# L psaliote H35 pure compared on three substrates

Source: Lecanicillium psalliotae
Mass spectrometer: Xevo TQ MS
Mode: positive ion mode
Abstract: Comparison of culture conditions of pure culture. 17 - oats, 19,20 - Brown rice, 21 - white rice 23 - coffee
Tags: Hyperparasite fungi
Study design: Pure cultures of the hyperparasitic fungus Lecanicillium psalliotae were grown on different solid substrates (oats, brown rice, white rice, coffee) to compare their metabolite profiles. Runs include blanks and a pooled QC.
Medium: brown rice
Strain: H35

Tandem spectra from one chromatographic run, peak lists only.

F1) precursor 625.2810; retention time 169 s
109.0665: 0.19
135.0302: 0.08
152.0561: 0.63
153.0569: 0.07
274.1010: 0.11
288.1210: 0.39
289.1233: 0.10
317.0668: 0.07
457.1822: 0.17
475.1926: 0.77
476.2091: 0.14
477.1978: 0.07
493.2010: 1.00
494.2072: 0.46

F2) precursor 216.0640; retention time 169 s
99.0476: 0.43
102.0914: 0.55
136.0627: 0.50
143.0512: 0.58
159.0663: 0.80
174.0546: 0.41
175.0701: 0.41
176.0105: 0.66
176.0343: 0.59
189.0539: 0.57
190.0816: 0.43
201.0479: 0.59
202.0489: 0.71
216.0627: 1.00

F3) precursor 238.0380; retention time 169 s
108.0495: 0.03
122.0577: 0.08
152.0639: 0.13
165.0408: 0.04
177.0165: 0.03
178.0716: 0.04
180.0641: 0.51
180.0755: 0.11
194.0793: 0.07
196.0844: 0.15
214.1063: 0.05
222.0748: 1.00
223.0781: 0.16
223.1985: 0.05

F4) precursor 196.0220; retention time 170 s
83.0885: 0.37
113.9644: 0.22
136.0591: 0.28
139.0351: 0.31
150.0831: 0.32
152.0462: 0.25
152.0641: 0.32
153.0521: 0.25
159.0182: 0.56
177.0227: 0.25
178.0717: 1.00
180.0639: 0.65
181.0591: 0.32
182.0669: 0.37

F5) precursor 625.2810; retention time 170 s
109.0640: 0.17
152.0558: 0.78
180.0626: 0.09
262.1039: 0.07
278.1229: 0.12
288.1223: 0.64
289.1253: 0.11
296.1344: 0.09
457.1797: 0.25
458.1713: 0.12
475.1920: 1.00
476.1938: 0.19
493.2025: 0.47
494.2079: 0.14

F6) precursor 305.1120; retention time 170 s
144.0450: 0.16
150.0555: 0.47
172.0374: 0.22
186.0934: 0.18
190.0514: 0.42
202.0514: 0.20
220.0594: 0.21
230.0793: 0.23
258.0768: 0.67
265.0265: 0.16
276.0878: 0.20
286.0715: 1.00
287.0717: 0.25
290.1023: 0.17

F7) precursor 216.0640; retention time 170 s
115.0432: 0.66
135.0847: 0.27
141.0080: 0.52
144.0823: 0.42
159.0625: 1.00
161.0802: 0.39
171.0253: 0.50
176.0639: 0.28
188.0633: 0.85
188.0918: 0.43
189.0508: 0.27
198.0574: 0.27
198.0766: 0.28
201.0603: 0.52

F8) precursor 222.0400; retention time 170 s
87.0434: 0.04
135.0653: 0.06
136.0619: 0.44
137.0645: 0.03
152.0701: 0.03
162.0776: 1.00
163.0791: 0.09
180.0671: 0.35
180.0883: 0.18
189.0546: 0.04
204.0877: 0.17
206.0806: 0.07

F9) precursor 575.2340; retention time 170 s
308.0765: 0.22
309.0782: 0.03
325.1021: 0.17
326.1049: 0.06
382.1505: 0.14
383.1497: 0.03
407.1454: 0.08
425.1570: 1.00
426.1591: 0.20
427.1631: 0.05
443.1661: 0.06
457.1481: 0.05
557.1977: 0.26
558.2011: 0.07

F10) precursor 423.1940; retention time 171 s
120.0798: 0.08
264.1205: 0.15
280.1200: 0.09
292.1179: 0.40
308.0765: 0.34
310.0903: 0.22
325.1028: 0.08
327.1217: 0.12
344.9702: 0.06
382.1490: 0.23
384.1689: 0.07
385.9978: 0.07
391.1843: 1.00
392.1917: 0.22

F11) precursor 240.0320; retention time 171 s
152.0708: 0.03
180.0642: 0.51
181.0674: 0.03
222.0759: 1.00
223.0775: 0.12
224.0907: 0.03

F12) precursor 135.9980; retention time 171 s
67.0582: 0.12
94.0534: 0.07
94.0641: 0.11
95.0466: 0.10
96.9620: 0.13
106.0767: 0.07
108.0471: 0.08
108.0572: 0.09
117.0493: 0.13
118.0379: 0.23
119.0345: 1.00
119.0869: 0.07
121.0897: 0.11
134.0557: 0.08
